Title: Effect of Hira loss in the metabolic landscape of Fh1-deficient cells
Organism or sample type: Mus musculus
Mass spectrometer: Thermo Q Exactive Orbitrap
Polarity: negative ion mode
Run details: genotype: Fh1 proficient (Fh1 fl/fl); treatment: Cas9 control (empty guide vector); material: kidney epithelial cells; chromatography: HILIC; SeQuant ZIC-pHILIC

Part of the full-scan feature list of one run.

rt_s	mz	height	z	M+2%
211	78.919	2.1e5	-	-
211	189.058	1.8e5	-	-
211	194.119	1.8e5	-	-
211	244.119	1.5e5	-	-
211	204.088	1.5e5	-	-
211	383.077	1.3e5	-	-
211	230.115	1.3e5	-	-
211	148.041	1.1e5	-	-
211	199.098	1.0e5	-	-
211	221.150	9.4e4	-	-
211	546.283	9.2e4	-	-
211	140.987	8.4e4	-	-
212	372.106	9.8e5	1	-
212	80.965	3.7e5	-	-
212	239.040	1.9e5	-	-
212	125.900	1.3e5	-	-
212	210.077	1.2e5	-	-
212	294.180	1.1e5	-	-
212	96.978	9.9e4	-	-
213	135.067	1.1e6	1	-
213	138.020	8.7e5	-	-
213	223.040	2.5e5	-	-
213	83.025	1.3e5	-	-
213	264.743	1.2e5	-	-
213	342.087	9.7e4	-	-
213	326.125	8.8e4	-	-
213	99.020	8.5e4	-	-
214	80.917	2.4e5	-	-
214	374.121	1.6e5	-	-
214	245.078	1.3e5	-	-
214	308.074	1.2e5	-	-
214	390.116	9.8e4	-	-
216	91.040	4.4e5	-	-
217	377.143	2.6e5	-	-
218	156.964	6.6e5	-	-
218	339.051	1.0e5	-	-
218	355.099	8.8e4	-	-
220	268.946	4.5e5	-	-
220	257.078	3.5e5	1	-
220	119.035	2.5e5	-	-
220	320.012	1.3e5	-	-
220	346.924	1.2e5	-	-
221	235.040	1.1e5	-	-
221	167.054	9.7e4	-	-
223	156.989	1.8e5	-	-
224	138.020	8.2e5	-	-
224	135.031	2.2e5	-	-
224	95.025	1.0e5	-	-
225	222.765	9.7e4	-	-
226	83.025	9.8e4	-	-
226	166.062	8.6e4	-	-
227	226.084	1.4e5	-	-
227	356.172	1.0e5	-	-
227	219.187	9.1e4	-	-
228	130.082	1.2e5	-	-
228	137.025	1.0e5	-	-
230	444.200	7.6e5	1	-
230	273.077	6.5e5	1	-
230	224.763	8.7e4	-	-
230	484.165	8.7e4	-	-
230	374.110	8.6e4	-	-
231	193.072	1.9e5	-	-
231	247.094	1.4e5	-	-
231	300.121	1.0e5	-	-
231	237.951	9.2e4	-	-
231	530.180	9.0e4	-	-
232	235.954	1.1e6	-	-
232	449.179	2.1e5	1	-
232	249.171	1.5e5	-	-
232	130.051	9.1e4	-	-
233	213.013	4.9e5	-	-
233	125.900	1.5e5	-	-
233	236.954	1.3e5	-	-
233	465.189	1.1e5	-	-
233	237.092	9.4e4	-	-
234	313.932	5.0e5	-	-
234	127.997	2.0e5	-	-
234	152.003	1.6e5	-	-
235	280.079	4.4e5	-	-
235	191.031	3.1e5	-	-
235	382.207	1.5e5	-	-
235	317.125	9.5e4	-	-
237	185.093	1.3e5	-	-
237	176.844	9.3e4	-	-
238	128.027	2.6e5	-	-
238	418.188	1.2e5	-	-
239	150.017	5.4e5	-	-
239	158.082	3.2e5	-	-
239	78.919	2.9e5	-	-
239	325.157	1.6e5	-	-
239	266.152	1.0e5	-	-
240	130.082	4.1e5	-	-
240	80.965	3.6e5	-	-
240	131.085	2.8e5	-	-
240	194.119	1.6e5	-	-
240	297.010	1.4e5	-	-
240	141.075	1.3e5	-	-
240	168.059	1.2e5	-	-
240	322.115	1.0e5	-	-
241	129.033	9.9e5	1	-
241	240.088	2.6e5	-	-
241	641.174	1.2e5	-	-
242	138.020	9.2e5	-	-
242	227.961	4.7e5	-	-
242	128.074	3.7e5	-	-
242	128.045	3.4e5	-	-
242	490.149	3.4e5	-	-
242	379.979	2.6e5	-	-
242	82.030	1.7e5	-	-
242	125.901	1.7e5	-	-
242	92.022	1.4e5	-	-
242	107.934	1.2e5	-	-
242	362.715	1.1e5	-	-
242	391.049	1.1e5	-	-
242	226.013	1.0e5	-	-
243	128.051	2.8e5	-	-
243	130.042	2.6e5	-	-
243	550.213	2.2e5	-	-
243	430.085	1.8e5	-	-
243	314.728	1.2e5	-	-
243	295.034	1.1e5	-	-
245	128.017	1.8e5	-	-
245	299.008	1.4e5	-	-
245	701.237	1.3e5	-	-
245	422.220	1.2e5	-	-
245	312.729	9.3e4	-	-
246	135.045	1.9e5	-	-
246	510.247	1.8e5	-	-
246	215.838	1.5e5	-	-
246	259.083	1.5e5	-	-
246	360.716	1.4e5	-	-
246	366.168	1.0e5	-	-
246	245.067	9.8e4	-	-
247	96.009	1.3e5	-	-
248	140.987	2.2e5	-	-
248	317.080	1.8e5	-	-
249	189.088	2.2e5	-	-
249	165.077	1.8e5	-	-
249	145.014	1.2e5	-	-
249	131.010	8.6e4	-	-
250	128.032	3.9e5	-	-
250	130.082	2.0e5	-	-
250	294.120	1.1e5	-	-
252	85.029	3.9e5	-	-
252	253.051	3.3e5	-	-
253	106.041	9.1e4	-	-
254	222.792	1.9e5	-	-
254	130.051	1.0e5	-	-
254	155.072	9.2e4	-	-
255	130.082	3.6e5	-	-
255	342.136	2.8e5	-	-
255	176.844	1.1e5	-	-
256	116.072	6.2e5	-	-
256	178.072	4.0e5	-	-
256	328.156	3.2e5	-	-
256	195.045	2.7e5	-	-
256	260.130	1.0e5	-	-
256	344.151	1.0e5	-	-
256	139.051	9.4e4	-	-
257	126.020	4.1e5	-	-
257	170.102	1.8e5	-	-
257	125.097	1.1e5	-	-
257	130.048	1.1e5	-	-
258	144.030	6.3e5	-	-
258	130.083	4.7e5	-	-
258	386.183	2.8e5	1	-
258	239.093	2.7e5	1	-
258	325.157	1.8e5	1	-
258	220.793	1.7e5	-	-
258	224.791	1.4e5	-	-
258	130.127	1.3e5	-	-
258	130.095	1.3e5	-	-
258	147.043	1.2e5	-	-
258	70.030	9.5e4	-	-
258	130.071	9.4e4	-	-
260	74.025	7.4e5	-	-
260	381.204	6.7e5	1	-
260	130.093	5.7e5	-	-
260	304.053	3.8e5	-	-
260	130.083	3.4e5	-	-
260	131.085	2.1e5	-	-
260	293.100	1.5e5	-	-
260	418.188	1.0e5	-	-
260	194.083	9.5e4	-	-
260	329.160	9.2e4	-	-
260	97.030	9.0e4	-	-
261	71.014	2.3e5	-	-
261	130.094	2.2e5	-	-
261	211.062	1.9e5	-	-
261	132.094	1.1e5	-	-
261	341.176	1.0e5	-	-
261	145.062	8.6e4	-	-
262	130.092	3.8e5	-	-
262	269.104	3.6e5	-	-
262	317.140	1.1e5	-	-
263	130.126	1.3e5	-	-
263	357.135	1.1e5	-	-
263	283.069	1.0e5	-	-
263	252.136	9.6e4	-	-
263	84.045	9.1e4	-	-
263	80.012	8.9e4	-	-
263	210.114	8.3e4	-	-
264	104.035	3.0e5	-	-
264	146.040	2.1e5	-	-
265	125.901	1.4e5	-	-
265	167.054	1.1e5	-	-
267	320.012	1.1e6	-	-
267	98.025	3.5e5	-	-
267	397.989	1.4e5	-	-
267	195.906	9.3e4	-	-
268	146.041	1.7e5	-	-
268	267.074	9.3e4	-	-
269	137.025	1.9e5	-	-
269	311.170	1.3e5	-	-
269	298.957	9.2e4	-	-
269	317.079	9.0e4	-	-
270	176.818	1.4e5	-	-
270	176.003	1.3e5	-	-
270	148.038	1.2e5	-	-
270	115.921	1.2e5	-	-
270	201.041	1.1e5	-	-
270	321.012	1.0e5	-	-
270	222.765	9.7e4	-	-
270	219.165	9.1e4	-	-
271	178.816	1.9e5	-	-
271	188.037	1.1e5	-	-
272	184.062	6.2e5	-	-
272	116.929	2.2e5	-	-
272	270.099	1.2e5	-	-
274	208.935	1.8e5	-	-
274	132.868	1.2e5	-	-
274	155.002	1.1e5	-	-
274	244.032	1.1e5	-	-
274	223.029	1.0e5	-	-
274	79.956	9.7e4	-	-
274	166.061	8.4e4	-	-
275	319.077	4.6e5	-	-
275	324.006	4.3e5	-	-
275	359.133	3.0e5	-	-
275	399.987	2.8e5	-	-
275	173.057	2.7e5	-	-
275	461.161	1.7e5	-	-
275	149.043	1.7e5	-	-
275	337.088	1.4e5	-	-
275	367.119	1.3e5	-	-
275	192.034	1.3e5	-	-
275	297.095	1.1e5	-	-
275	231.088	8.4e4	-	-
275	299.114	8.3e4	-	-
276	265.149	5.3e5	-	-
276	323.009	4.5e5	1	-
276	194.906	4.3e5	-	-
276	100.041	2.4e5	-	-
276	219.099	1.7e5	-	-
276	411.091	1.4e5	-	-
276	244.095	1.3e5	-	-
276	530.256	1.0e5	-	-
276	127.051	1.0e5	-	-
276	173.082	9.3e4	-	-
277	266.064	2.3e5	-	-
277	312.973	1.7e5	-	-
278	136.992	6.8e5	-	-
278	444.200	4.2e5	1	-
278	284.992	1.6e5	-	-
278	215.093	1.4e5	-	-
278	419.012	1.3e5	-	-
278	244.120	1.1e5	-	-
278	325.185	1.1e5	-	-
278	355.099	1.1e5	-	-
279	225.025	1.3e5	-	-
279	282.994	1.2e5	-	-
281	303.002	8.5e4	-	-
282	121.051	6.6e5	-	-
283	79.956	8.6e4	-	-
283	219.187	8.5e4	-	-
285	125.900	9.7e4	-	-
288	121.041	8.7e4	-	-
291	407.173	1.8e5	1	-
291	116.051	1.4e5	-	-
291	125.900	1.2e5	-	-
291	256.094	1.1e5	-	-
291	219.165	9.1e4	-	-
291	166.047	9.0e4	-	-
292	115.004	5.2e5	-	-
292	225.065	3.1e5	1	-
292	429.155	2.4e5	1	-
292	640.244	1.5e5	-	-
293	225.056	1.5e5	-	-
296	415.175	2.5e5	-	-
296	306.077	2.1e5	-	-
296	625.260	1.8e5	1	-
296	215.068	1.1e5	-	-
296	455.026	9.8e4	-	-
296	336.899	8.9e4	-	-
296	204.080	8.6e4	-	-
297	392.127	1.2e5	-	-
297	83.025	1.1e5	-	-
298	137.036	1.7e5	-	-
298	155.047	1.3e5	-	-
299	412.075	9.0e4	-	-
302	239.060	2.5e5	-	-
302	330.991	2.4e5	-	-
302	226.084	1.0e5	-	-
303	228.019	1.1e5	-	-
304	113.036	4.7e5	-	-
305	141.067	1.1e5	-	-
309	166.062	9.4e4	-	-
309	219.186	9.4e4	-	-
310	309.060	1.0e5	-	-
311	129.092	9.6e5	-	-
311	214.022	1.3e5	-	-
312	180.034	4.5e5	-	-
313	291.041	9.5e4	-	-
314	354.000	1.8e5	-	-
316	146.083	3.3e5	-	-
317	105.936	1.6e5	-	-
321	166.047	8.4e4	-	-
323	125.900	1.3e5	-	-
323	110.072	9.5e4	-	-
324	259.130	7.8e5	-	-
324	215.024	2.6e5	-	-
324	155.108	1.2e5	-	-
325	243.063	9.7e5	1	10
325	219.187	9.3e4	-	-
327	116.067	1.4e5	-	-
327	326.962	8.9e4	-	-
328	377.143	3.3e5	-	-
328	174.955	1.6e5	-	-
330	152.996	4.0e5	-	-
330	283.078	2.2e5	-	-
331	173.057	1.2e5	-	-
333	76.970	2.1e5	-	-
333	313.005	9.8e4	-	-
333	210.932	9.1e4	-	-
334	343.064	4.9e5	-	-
334	232.925	3.9e5	-	-
334	80.917	2.9e5	-	-
334	206.047	2.8e5	-	-
334	208.935	2.5e5	-	-
334	233.078	2.4e5	-	-
334	325.157	1.7e5	-	-
334	144.030	1.6e5	-	-
334	143.046	1.6e5	-	-
334	96.978	1.3e5	-	-
334	275.093	1.3e5	-	-
334	125.900	1.2e5	-	-
334	219.165	9.7e4	-	-
335	290.038	3.7e5	-	-
335	342.135	2.4e5	-	-
335	173.958	2.1e5	1	-
335	117.069	1.5e5	-	-
335	250.037	1.4e5	-	-
335	315.003	8.9e4	-	-
337	116.076	2.7e5	-	-
337	116.068	2.2e5	-	-
337	382.208	1.6e5	-	-
337	307.167	1.5e5	-	-
337	203.057	1.3e5	-	-
337	327.160	9.1e4	-	-
338	154.948	3.8e5	-	-
338	296.074	3.5e5	-	-
338	123.116	2.9e5	-	-
338	314.141	9.7e4	-	-
339	93.035	1.1e6	-	-
339	235.954	4.5e5	-	-
339	116.077	1.1e5	-	-
340	313.932	2.3e5	-	-
340	355.099	1.3e5	-	-
340	256.087	1.2e5	-	-
340	210.077	1.1e5	-	-
340	317.140	1.1e5	-	-
340	332.860	9.6e4	-	-
340	292.017	8.9e4	-	-
341	239.112	2.2e5	-	-
342	126.020	1.3e5	-	-
342	298.087	1.2e5	-	-
342	261.114	9.5e4	-	-
342	219.186	8.4e4	-	-
344	175.073	2.6e5	-	-
345	327.109	9.2e4	-	-
346	416.046	1.9e5	-	-
347	219.186	8.7e4	-	-
349	171.078	1.7e5	-	-
349	167.054	9.8e4	-	-
351	128.010	2.0e5	-	-
351	125.900	1.1e5	-	-
351	94.038	1.0e5	-	-
352	242.080	9.1e5	-	-
352	111.009	9.8e4	-	-
353	103.999	7.0e5	-	-
353	80.965	3.4e5	-	-
353	164.036	1.7e5	-	-
355	214.057	1.6e5	-	-
355	280.104	9.1e4	-	-
356	187.061	4.0e5	-	-
356	321.167	2.7e5	-	-
356	310.120	1.8e5	-	-
356	177.058	1.2e5	-	-
358	311.116	7.9e5	1	-
358	333.013	4.9e5	1	-
